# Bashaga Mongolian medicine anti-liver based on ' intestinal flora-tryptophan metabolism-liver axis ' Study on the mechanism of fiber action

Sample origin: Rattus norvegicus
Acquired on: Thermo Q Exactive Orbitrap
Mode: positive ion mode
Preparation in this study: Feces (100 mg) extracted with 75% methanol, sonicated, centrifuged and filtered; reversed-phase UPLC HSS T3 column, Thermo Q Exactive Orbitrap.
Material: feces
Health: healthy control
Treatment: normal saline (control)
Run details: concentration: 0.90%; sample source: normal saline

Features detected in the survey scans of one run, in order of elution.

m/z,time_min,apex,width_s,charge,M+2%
255.232,7.79,6.4e5,9,-,-
207.175,7.79,6.4e5,13,-,-
337.274,7.79,6.2e5,13,-,-
187.148,7.79,6.0e5,11,-,-
423.326,7.79,5.4e5,13,-,-
229.195,7.79,4.2e5,6,-,-
159.117,7.79,3.8e5,11,-,-
247.206,7.79,3.8e5,6,-,-
473.309,7.79,3.7e5,11,-,-
145.101,7.79,3.6e5,13,-,-
327.268,7.79,3.4e5,9,-,-
177.128,7.79,2.3e5,15,-,-
495.309,7.79,1.8e5,30,-,-
131.086,7.79,1.7e5,22,-,-
111.017,7.79,1.3e5,67,-,-
457.332,7.83,2.3e6,9,1,-
175.148,7.83,1.0e6,11,-,-
359.295,7.83,9.7e5,6,-,-
702.464,7.83,7.8e5,15,1,-
485.363,7.83,7.7e5,9,-,-
544.338,7.83,6.4e5,9,-,-
231.175,7.83,6.3e5,11,-,-
133.101,7.83,5.5e5,13,-,-
259.206,7.83,4.8e5,13,-,-
415.304,7.83,3.8e5,9,-,-
147.117,7.83,3.8e5,13,-,-
173.133,7.83,3.6e5,11,-,-
149.133,7.83,3.5e5,26,-,-
135.117,7.83,3.4e5,11,-,-
163.148,7.83,3.2e5,15,-,-
119.086,7.83,2.9e5,11,-,-
191.180,7.83,2.8e5,17,-,-
109.102,7.83,2.8e5,15,-,-
217.195,7.83,2.4e5,20,-,-
804.530,7.83,2.0e5,13,-,-
213.164,7.83,2.0e5,9,-,-
515.335,7.83,2.0e5,87,-,-
217.159,7.83,1.9e5,11,-,-
273.222,7.83,1.8e5,17,-,-
105.070,7.83,1.5e5,15,-,-
107.086,7.83,1.3e5,50,-,-
407.295,7.83,1.3e5,11,-,-
377.320,7.83,1.3e5,28,-,-
299.258,7.86,1.8e6,20,1,-
365.269,7.86,1.2e6,6,-,-
407.331,7.86,9.8e5,11,-,-
245.226,7.86,9.6e5,22,1,-
466.369,7.86,9.0e5,9,-,-
599.394,7.86,6.3e5,9,-,-
161.133,7.86,4.6e5,26,-,-
221.154,7.86,3.3e5,11,-,-
165.128,7.86,1.9e5,33,-,-
237.185,7.86,1.8e5,26,-,-
389.269,7.86,1.7e5,11,-,-
465.358,7.86,1.6e5,17,-,-
229.272,7.86,1.5e5,30,-,-
241.195,7.86,1.3e5,24,-,-
337.238,7.90,2.0e6,9,-,-
716.443,7.90,1.3e6,15,1,-
267.232,7.90,9.6e5,17,-,-
320.105,7.90,5.4e5,9,-,-
179.143,7.90,5.3e5,13,-,-
258.243,7.90,5.3e5,15,-,-
539.319,7.90,3.2e5,13,-,-
373.237,7.90,2.6e5,13,-,-
407.316,7.90,2.5e5,20,-,-
395.292,7.90,2.2e5,11,-,-
336.254,7.90,1.8e5,13,-,-
210.157,7.90,1.7e5,24,-,-
721.398,7.90,1.7e5,13,-,-
447.347,7.90,1.7e5,100,-,-
114.128,7.90,1.3e5,78,-,-
167.999,7.90,1.3e5,70,-,-
608.431,7.93,1.2e6,9,-,-
265.180,7.93,3.2e5,11,-,-
312.363,7.93,3.1e5,15,-,-
384.238,7.93,1.5e5,46,-,-
440.359,7.97,4.8e5,11,-,-
786.448,7.97,4.5e5,28,1,-
396.333,7.97,4.2e5,11,-,-
441.301,8.01,9.8e5,9,1,-
309.243,8.01,8.5e5,28,1,-
455.316,8.01,7.7e5,9,-,-
221.117,8.01,5.9e5,7,-,-
630.442,8.01,4.9e5,9,-,-
399.326,8.01,4.4e5,15,-,-
161.096,8.01,3.7e5,17,-,-
377.270,8.01,3.7e5,13,-,-
437.342,8.01,3.6e5,41,-,-
313.235,8.01,3.0e5,9,-,-
201.235,8.01,2.3e5,30,-,-
140.951,8.01,1.8e5,161,-,-
529.342,8.01,1.3e5,61,-,-
330.264,8.04,2.2e6,11,1,-
379.336,8.04,5.3e5,67,1,-
272.259,8.04,4.5e5,7,-,-
312.254,8.04,3.2e5,15,-,-
195.138,8.04,2.3e5,37,-,-
506.325,8.04,1.5e5,15,-,-
311.258,8.08,1.2e6,17,1,-
355.178,8.08,5.6e5,9,-,-
293.248,8.08,4.1e5,13,-,-
453.337,8.08,3.3e5,9,-,-
329.269,8.08,2.4e5,15,-,-
249.222,8.08,2.2e5,9,-,-
396.205,8.08,2.0e5,20,-,-
151.112,8.08,1.8e5,26,-,-
385.310,8.08,1.8e5,11,-,-
285.243,8.08,1.5e5,9,-,-
322.274,8.12,1.3e6,7,-,-
423.362,8.12,1.3e6,11,1,-
717.396,8.12,8.2e5,20,1,-
586.416,8.12,6.7e5,9,-,-
441.373,8.12,6.7e5,13,-,-
375.326,8.12,3.5e5,9,-,-
603.426,8.12,3.3e5,9,-,-
372.311,8.12,2.0e5,11,-,-
340.358,8.12,1.4e5,11,-,-
572.364,8.12,1.3e5,50,-,-
542.391,8.15,9.6e5,9,1,-
481.293,8.15,7.0e5,9,1,-
132.035,8.15,3.0e5,46,-,-
367.263,8.15,2.6e5,11,-,-
365.136,8.15,2.5e5,13,-,-
520.265,8.15,2.1e5,9,-,-
163.076,8.15,2.1e5,22,-,-
614.411,8.15,1.9e5,9,-,-
739.378,8.15,1.9e5,20,-,-
217.159,8.15,1.8e5,9,-,-
632.362,8.15,1.6e5,39,-,-
484.343,8.19,1.4e6,7,1,-
409.332,8.19,1.3e6,7,-,-
312.687,8.19,8.2e5,9,-,-
391.336,8.19,8.1e5,9,-,-
501.356,8.19,7.4e5,17,1,-
225.091,8.19,5.7e5,9,-,-
303.701,8.19,5.1e5,9,-,-
391.321,8.19,5.0e5,11,-,-
344.280,8.19,4.1e5,11,-,-
203.107,8.19,3.6e5,11,-,-
176.156,8.19,3.4e5,9,-,-
245.190,8.19,3.3e5,15,-,-
649.465,8.19,2.5e5,13,-,-
313.253,8.19,2.4e5,17,-,-
461.363,8.19,2.2e5,41,-,-
125.964,8.19,1.3e5,96,-,-
440.287,8.19,1.2e5,17,-,-
498.364,8.23,1.3e6,11,-,-
453.319,8.23,1.1e6,9,-,-
306.279,8.23,1.0e6,11,1,-
478.293,8.23,9.9e5,11,1,-
371.295,8.23,4.2e5,7,-,-
209.096,8.23,3.6e5,15,-,-
485.326,8.23,2.0e5,11,-,-
601.333,8.23,1.9e5,11,-,-
303.232,8.23,1.6e5,20,-,-
431.353,8.23,1.5e5,20,-,-
545.324,8.23,1.2e5,52,-,-
226.108,8.23,1.2e5,94,-,-
316.184,8.26,3.7e5,26,-,-
358.283,8.26,3.1e5,31,-,-
508.376,8.26,2.5e5,11,-,-
500.275,8.26,1.7e5,9,-,-
403.284,8.26,1.6e5,17,-,-
235.206,8.26,1.4e5,22,-,-
264.160,8.26,1.3e5,37,-,-
146.060,8.30,1.9e6,13,-,-
497.324,8.30,1.4e6,9,1,-
192.066,8.30,1.3e6,11,-,-
421.347,8.30,8.3e5,13,-,-
548.338,8.30,8.0e5,9,1,-
439.321,8.30,5.9e5,28,1,-
209.190,8.30,5.8e5,7,-,-
566.348,8.30,5.2e5,11,-,-
457.332,8.30,4.5e5,17,-,-
588.330,8.30,4.3e5,15,1,-
132.035,8.30,3.7e5,28,-,-
174.055,8.30,2.6e5,11,-,-
166.991,8.30,2.5e5,122,-,-
128.050,8.30,1.7e5,11,-,-
347.220,8.30,1.5e5,13,-,-
166.983,8.30,1.5e5,44,-,-
381.315,8.30,1.3e5,31,-,-
349.235,8.33,1.9e6,11,1,-
454.338,8.33,1.3e6,13,1,-
133.033,8.33,1.7e5,41,-,-
391.284,8.33,1.4e5,87,-,-
383.295,8.37,2.1e6,9,-,-
423.326,8.37,1.2e6,9,1,-
774.485,8.37,1.1e6,13,1,-
177.164,8.37,8.4e5,11,-,-
399.272,8.37,7.9e5,9,-,-
387.290,8.37,7.7e5,7,-,-
369.279,8.37,7.5e5,7,-,-
359.280,8.37,4.3e5,9,-,-
579.293,8.37,2.8e5,11,-,-
464.284,8.37,2.4e5,11,-,-
393.352,8.37,2.1e5,15,-,-
201.236,8.37,2.0e5,28,-,-
463.325,8.37,1.5e5,11,-,-
377.321,8.37,1.3e5,15,-,-
454.293,8.41,2.2e6,9,-,-
410.312,8.41,1.6e6,9,1,-
374.225,8.41,1.4e6,65,2,-
522.356,8.41,1.4e6,15,-,-
395.277,8.41,7.2e5,9,-,-
355.285,8.41,7.1e5,13,-,-
411.363,8.41,6.3e5,9,-,-
702.463,8.41,4.8e5,11,-,-
747.443,8.41,4.4e5,74,1,-
418.270,8.41,4.0e5,44,2,-
760.505,8.41,3.7e5,11,-,-
247.169,8.41,2.8e5,11,-,-
844.490,8.41,2.7e5,26,1,-
385.346,8.41,2.5e5,26,-,-
404.250,8.41,2.4e5,13,-,-
407.278,8.41,2.3e5,33,-,-
447.291,8.41,2.3e5,26,-,-
108.023,8.41,2.3e5,89,-,-
732.546,8.41,2.2e5,24,-,-
679.476,8.41,2.2e5,26,-,-
354.932,8.41,1.8e5,94,-,-
806.488,8.41,1.8e5,31,-,-
659.406,8.41,1.7e5,17,-,-
863.529,8.41,1.5e5,13,-,-
606.449,8.41,1.4e5,20,-,-
337.274,8.41,1.4e5,9,-,-
267.979,8.41,1.3e5,39,-,-
358.295,8.41,1.3e5,37,-,-
270.301,8.41,1.3e5,33,-,-
409.332,8.44,1.1e6,9,1,-
351.290,8.44,1.0e6,9,-,-
110.522,8.44,6.8e5,9,-,-
109.023,8.44,5.1e5,11,-,-
361.274,8.44,4.1e5,7,-,-
527.850,8.44,4.0e5,15,-,-
282.911,8.44,2.4e5,17,-,-
160.984,8.44,1.6e5,72,-,-
200.253,8.44,1.4e5,50,-,-
313.274,8.48,1.0e6,9,1,-
515.320,8.48,8.9e5,11,1,-
331.284,8.48,5.1e5,11,-,-
371.241,8.48,4.3e5,11,-,-
359.259,8.48,4.2e5,9,-,-
510.364,8.48,4.1e5,13,-,-
375.253,8.48,2.4e5,15,-,-
336.238,8.48,1.8e5,59,-,-
381.261,8.48,1.6e5,15,-,-
251.165,8.48,1.4e5,11,-,-
357.279,8.52,1.4e6,31,-,-
296.259,8.52,1.4e6,9,-,-
366.285,8.52,1.2e6,13,-,-
363.290,8.52,1.2e6,7,-,-
267.196,8.52,1.0e6,9,-,-
351.253,8.52,7.7e5,11,-,-
401.269,8.52,6.2e5,9,-,-
400.261,8.52,5.6e5,7,-,-
437.230,8.52,4.9e5,9,-,-
499.340,8.52,3.9e5,11,-,-
191.107,8.52,3.4e5,15,-,-
445.368,8.52,3.0e5,9,-,-
422.243,8.52,2.7e5,11,-,-
298.274,8.52,2.5e5,9,-,-
151.076,8.52,1.8e5,26,-,-
243.003,8.52,1.7e5,83,-,-
205.123,8.52,1.7e5,46,-,-
248.150,8.52,1.4e5,76,-,-
200.256,8.52,1.2e5,45,-,-
345.204,8.55,8.6e5,28,2,-
775.438,8.55,8.5e5,17,1,-
689.401,8.55,4.2e5,24,-,-
395.241,8.55,3.1e5,20,-,-
305.248,8.55,2.1e5,67,-,-
121.029,8.59,1.2e6,11,-,-
338.269,8.59,1.0e6,9,-,-
301.141,8.59,8.8e5,9,-,-
347.220,8.59,5.6e5,22,-,-
322.259,8.59,4.6e5,9,-,-
413.342,8.59,4.0e5,15,-,-
327.214,8.59,3.2e5,9,-,-
130.154,8.59,2.8e5,63,-,-
319.225,8.59,2.5e5,22,-,-
453.336,8.59,2.4e5,20,-,-
112.967,8.59,2.3e5,148,-,-
388.223,8.59,1.9e5,28,-,-
834.540,8.59,1.9e5,15,-,-
419.352,8.59,1.6e5,15,-,-
331.264,8.59,1.6e5,15,-,-
768.502,8.59,1.6e5,22,-,-
587.384,8.59,1.5e5,33,-,-
723.540,8.59,1.5e5,13,-,-
353.162,8.62,7.7e5,9,-,-
212.144,8.62,6.3e5,13,-,-
732.510,8.62,3.6e5,9,-,-
432.315,8.62,3.4e5,9,-,-
113.035,8.62,1.3e5,56,-,-
247.242,8.66,2.2e6,7,-,-
323.273,8.66,1.6e6,7,-,-
437.342,8.66,1.4e6,9,1,-
515.278,8.66,1.3e6,7,-,-
149.133,8.66,1.2e6,9,-,-
249.185,8.66,1.2e6,9,-,-
263.201,8.66,1.0e6,13,-,-
163.148,8.66,1.0e6,9,-,-
135.117,8.66,8.5e5,11,-,-
195.138,8.66,7.7e5,9,-,-
223.170,8.66,6.5e5,9,-,-
191.180,8.66,5.9e5,9,-,-
647.450,8.66,5.4e5,22,-,-
205.195,8.66,4.5e5,9,-,-
549.378,8.66,3.3e5,7,-,-
181.123,8.66,2.8e5,9,-,-
237.185,8.66,2.6e5,20,-,-
251.201,8.66,2.1e5,15,-,-
479.277,8.66,1.8e5,11,-,-
401.342,8.66,1.8e5,26,-,-
447.792,8.66,1.7e5,35,-,-
412.255,8.66,1.5e5,115,-,-
556.443,8.66,1.5e5,35,-,-
142.991,8.66,1.5e5,31,-,-
856.553,8.66,1.4e5,15,-,-
177.164,8.70,9.7e5,11,-,-
455.314,8.70,6.3e5,24,-,-
688.485,8.70,5.1e5,9,-,-
228.233,8.70,4.5e5,11,-,-
201.235,8.70,2.2e5,15,-,-
137.133,8.70,1.7e5,20,-,-
392.316,8.73,6.8e5,7,-,-
483.345,8.73,5.6e5,9,-,-
329.269,8.73,5.2e5,7,-,-
397.310,8.73,4.4e5,17,-,-
413.305,8.73,3.6e5,13,-,-
453.298,8.73,3.3e5,13,-,-
661.463,8.73,3.0e5,9,-,-
639.481,8.73,2.6e5,11,-,-
790.515,8.73,1.7e5,24,-,-
812.529,8.73,1.3e5,20,2,-
147.121,8.73,1.3e5,57,-,-
644.458,8.77,1.1e6,9,-,-
377.269,8.77,8.3e5,7,-,-
443.316,8.77,7.4e5,11,-,-
441.262,8.77,5.2e5,15,-,-
504.306,8.77,4.2e5,9,-,-
805.485,8.77,3.4e5,54,-,-
326.269,8.77,1.8e5,15,-,-
304.300,8.77,1.3e5,28,-,-
344.280,8.81,1.9e6,11,1,-
261.222,8.81,1.9e6,11,-,-
541.335,8.81,1.1e6,11,1,-
399.326,8.81,1.1e6,11,1,-
293.211,8.81,8.2e5,11,-,-
357.300,8.81,8.1e5,11,-,-
325.238,8.81,6.2e5,11,-,-
339.290,8.81,5.3e5,13,-,-
335.258,8.84,2.0e6,9,-,-
403.246,8.84,1.5e6,52,2,-
600.432,8.84,1.3e6,9,-,-
286.274,8.84,9.9e5,13,-,-
307.227,8.84,8.4e5,11,-,-
595.421,8.84,7.6e5,9,2,-
396.220,8.84,7.5e5,9,-,-
457.368,8.84,7.3e5,11,-,-
213.185,8.84,6.9e5,13,-,-
411.326,8.84,6.8e5,13,-,-
199.170,8.84,6.8e5,13,-,-
185.154,8.84,6.7e5,13,-,-
181.159,8.84,6.2e5,11,-,-
195.175,8.84,6.1e5,15,-,-
153.128,8.84,4.9e5,17,-,-
832.526,8.84,4.8e5,17,1,-
243.211,8.84,4.7e5,13,-,-
209.190,8.84,4.7e5,9,-,-
171.138,8.84,4.6e5,11,-,-
139.112,8.84,4.6e5,9,-,-
167.143,8.84,4.5e5,11,-,-
157.123,8.84,4.5e5,6,-,-
313.274,8.84,4.3e5,11,-,-
349.295,8.84,4.1e5,11,-,-
327.252,8.84,3.8e5,11,-,-
444.323,8.84,3.6e5,13,-,-
223.206,8.84,2.9e5,13,-,-
241.216,8.84,2.7e5,17,-,-
445.330,8.84,2.1e5,19,-,-
149.096,8.84,1.9e5,24,-,-
157.989,8.84,1.8e5,59,-,-
189.164,8.88,2.2e6,11,-,-
429.319,8.88,2.2e6,9,-,-
285.243,8.88,2.0e6,9,1,-
203.143,8.88,2.0e6,9,-,-
443.353,8.88,1.8e6,11,1,-
441.337,8.88,1.6e6,11,-,-
439.247,8.88,1.5e6,9,1,-
481.293,8.88,1.5e6,9,-,-
427.321,8.88,1.3e6,9,-,-
191.180,8.88,1.1e6,11,-,-
231.175,8.88,1.1e6,9,-,-
357.279,8.88,9.7e5,13,-,-
149.133,8.88,8.9e5,11,-,-
163.148,8.88,8.4e5,11,-,-
291.232,8.88,7.6e5,17,1,-
